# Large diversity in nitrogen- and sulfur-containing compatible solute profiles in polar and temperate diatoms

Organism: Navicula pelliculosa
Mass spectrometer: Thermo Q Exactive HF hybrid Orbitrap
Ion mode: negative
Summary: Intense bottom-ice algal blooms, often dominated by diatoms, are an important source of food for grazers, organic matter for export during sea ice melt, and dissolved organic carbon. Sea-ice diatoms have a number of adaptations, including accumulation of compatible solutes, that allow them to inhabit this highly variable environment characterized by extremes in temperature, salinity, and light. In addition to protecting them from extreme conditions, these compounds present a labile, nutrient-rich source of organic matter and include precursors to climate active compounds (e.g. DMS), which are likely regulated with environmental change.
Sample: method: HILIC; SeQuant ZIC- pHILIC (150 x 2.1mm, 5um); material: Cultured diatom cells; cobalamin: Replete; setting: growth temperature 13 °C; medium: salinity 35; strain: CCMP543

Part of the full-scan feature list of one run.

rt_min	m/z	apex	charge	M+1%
8.34	202.073	1.2e5	-	-
8.34	146.072	9.8e4	-	-
8.34	346.872	6.2e4	-	-
8.36	100.003	5.5e4	-	-
8.37	130.040	4.7e5	-	-
8.37	131.035	3.8e5	-	-
8.37	90.009	1.6e5	-	-
8.37	173.082	1.6e5	-	-
8.37	172.062	1.4e5	-	-
8.37	116.024	1.2e5	-	-
8.37	162.067	1.0e5	-	-
8.37	89.013	9.9e4	-	-
8.37	149.046	9.7e4	-	-
8.37	160.051	9.2e4	-	-
8.37	146.035	9.0e4	-	-
8.37	185.083	8.8e4	-	-
8.37	233.155	6.7e4	-	-
8.37	293.176	5.3e4	-	-
8.37	209.934	4.1e4	-	-
8.39	196.064	1.8e5	-	-
8.39	60.957	1.4e5	-	-
8.39	138.066	8.7e4	-	-
8.39	141.001	8.4e4	-	-
8.39	177.859	7.7e4	-	-
8.40	87.044	7.3e4	-	-
8.40	156.911	6.1e4	-	-
8.40	172.830	4.3e4	-	-
8.42	60.983	5.0e5	-	-
8.42	171.067	2.8e5	-	-
8.42	108.019	1.0e5	-	-
8.42	137.035	8.5e4	-	-
8.42	74.024	7.4e4	-	-
8.42	154.087	5.7e4	-	-
8.42	148.952	5.6e4	-	-
8.42	165.077	5.5e4	-	-
8.42	119.024	5.4e4	-	-
8.43	65.997	1.8e5	-	-
8.43	110.024	5.2e4	-	-
8.43	164.046	5.0e4	-	-
8.45	134.864	4.8e5	-	-
8.45	61.005	1.1e5	-	-
8.45	213.074	1.0e5	-	-
8.45	115.039	4.7e4	-	-
8.46	198.078	1.4e5	-	-
8.46	146.024	6.8e4	-	-
8.46	96.056	6.7e4	-	-
8.46	129.018	4.5e4	-	-
8.48	174.077	6.3e4	-	-
8.48	110.898	5.5e4	-	-
8.49	156.001	8.2e4	-	-
8.49	74.993	6.0e4	-	-
8.51	164.035	6.4e4	-	-
8.52	61.001	5.0e5	-	-
8.52	61.027	1.0e5	-	-
8.52	108.901	9.6e4	-	-
8.52	206.163	5.8e4	-	-
8.52	199.170	5.3e4	-	-
8.54	131.035	2.8e5	-	-
8.54	133.051	2.6e5	-	-
8.54	159.067	2.6e5	-	-
8.54	118.040	2.1e5	-	-
8.54	114.935	2.0e5	-	-
8.54	214.081	1.1e5	-	-
8.54	172.028	8.7e4	-	-
8.54	108.056	8.1e4	-	-
8.54	187.062	7.7e4	-	-
8.54	140.046	7.1e4	-	-
8.54	165.077	6.0e4	-	-
8.54	100.003	5.5e4	-	-
8.55	132.867	5.9e5	-	-
8.55	145.051	4.8e5	1	11
8.55	92.024	3.1e5	-	-
8.55	136.051	2.2e5	-	-
8.55	122.035	2.1e5	-	-
8.55	163.062	2.1e5	-	-
8.55	110.035	1.8e5	-	-
8.55	257.939	1.5e5	-	-
8.55	147.067	1.3e5	-	-
8.55	144.056	1.3e5	-	-
8.55	189.078	1.0e5	-	-
8.55	111.055	9.8e4	-	-
8.55	121.040	8.9e4	-	-
8.55	173.046	7.5e4	-	-
8.55	288.909	7.3e4	-	-
8.55	104.024	6.8e4	-	-
8.55	183.067	6.4e4	-	-
8.55	150.030	4.1e4	-	-
8.57	65.013	3.1e5	-	-
8.57	130.040	3.0e5	-	-
8.57	157.051	2.6e5	-	-
8.57	125.035	1.0e5	-	-
8.57	111.019	8.6e4	-	-
8.57	162.078	7.5e4	-	-
8.57	135.067	7.0e4	-	-
8.57	225.089	6.2e4	-	-
8.57	98.973	4.6e4	-	-
8.58	61.018	1.3e5	-	-
8.58	227.434	7.1e4	-	-
8.58	164.046	4.9e4	-	-
8.58	293.177	4.1e4	-	-
8.60	79.956	8.4e4	-	-
8.60	178.858	5.2e4	-	-
8.60	162.842	4.8e4	-	-
8.60	247.061	4.1e4	-	-
8.62	61.017	3.3e5	-	-
8.62	61.027	1.1e5	-	-
8.62	157.005	9.5e4	-	-
8.62	201.113	7.7e4	-	-
8.62	187.072	7.2e4	-	-
8.63	172.007	5.5e4	-	-
8.65	60.967	3.8e5	-	-
8.65	60.983	3.8e5	-	-
8.65	136.862	2.1e5	-	-
8.65	214.945	5.7e4	-	-
8.66	92.959	9.0e4	-	-
8.68	156.997	4.0e5	-	-
8.68	137.035	1.0e5	-	-
8.68	348.870	5.7e4	-	-
8.68	216.089	4.4e4	-	-
8.68	209.934	3.8e4	-	-
8.69	93.008	1.1e5	-	-
8.69	151.025	9.9e4	-	-
8.69	173.046	6.7e4	-	-
8.69	97.040	5.8e4	-	-
8.69	123.019	5.6e4	-	-
8.69	100.039	4.2e4	-	-
8.71	92.024	3.4e5	-	-
8.71	65.013	2.6e5	-	-
8.71	82.040	2.4e5	-	-
8.71	68.013	2.1e5	-	-
8.71	65.997	2.1e5	-	-
8.71	82.029	1.8e5	-	-
8.71	110.035	1.6e5	-	-
8.71	122.035	1.5e5	-	-
8.71	124.051	1.3e5	-	-
8.71	96.008	9.4e4	-	-
8.71	150.041	7.8e4	-	-
8.71	214.081	7.7e4	-	-
8.72	156.005	3.1e5	-	-
8.72	104.024	7.2e4	-	-
8.72	74.024	5.1e4	-	-
8.72	135.067	4.2e4	-	-
8.72	146.035	4.2e4	-	-
8.74	172.830	4.4e4	-	-
8.75	125.899	4.8e4	-	-
8.75	156.911	3.8e4	-	-
8.77	269.055	1.3e5	-	-
8.77	61.010	5.7e4	-	-
8.77	107.037	5.0e4	-	-
8.77	111.926	3.7e4	-	-
8.77	138.859	3.1e4	-	-
8.78	60.974	6.1e4	-	-
8.78	64.000	4.7e4	-	-
8.81	250.049	4.5e4	-	-
8.81	69.008	4.2e4	-	-
8.83	176.858	3.3e4	-	-
8.85	256.094	4.9e5	1	11
8.85	271.052	4.5e4	-	-
8.86	239.113	3.2e4	-	-
8.88	220.119	1.5e5	-	-
8.89	60.983	3.8e5	-	-
8.89	131.035	2.5e5	-	-
8.89	159.067	1.7e5	-	-
8.89	173.082	1.4e5	-	-
8.89	184.062	7.1e4	-	-
8.89	247.061	3.8e4	-	-
8.89	99.969	3.5e4	-	-
8.91	132.867	7.0e5	-	-
8.91	121.051	3.4e5	-	-
8.91	164.839	2.9e5	-	-
8.91	162.842	2.6e5	-	-
8.91	108.019	1.5e5	-	-
8.91	112.998	1.5e5	-	-
8.91	346.872	9.2e4	-	-
8.91	149.046	8.6e4	-	-
8.91	202.073	7.5e4	-	-
8.91	348.870	7.1e4	-	-
8.91	152.046	6.0e4	-	-
8.91	125.899	5.7e4	-	-
8.91	174.860	4.8e4	-	-
8.91	140.046	3.9e4	-	-
8.91	152.871	3.7e4	-	-
8.92	61.004	8.5e4	-	-
8.92	217.108	4.9e4	-	-
8.94	170.996	4.7e4	-	-
8.94	129.091	4.0e4	-	-
8.94	154.087	3.4e4	-	-
8.95	157.012	2.3e4	-	-
8.97	210.078	4.8e4	-	-
8.97	161.083	4.4e4	-	-
8.97	111.055	3.6e4	-	-
8.98	74.024	3.9e4	-	-
8.98	194.803	3.6e4	-	-
9.00	303.980	3.1e4	-	-
9.01	112.984	1.1e5	-	-
9.01	123.019	3.8e4	-	-
9.01	72.008	3.2e4	-	-
9.03	61.027	8.0e4	-	-
9.03	178.054	5.6e4	-	-
9.03	120.019	3.5e4	-	-
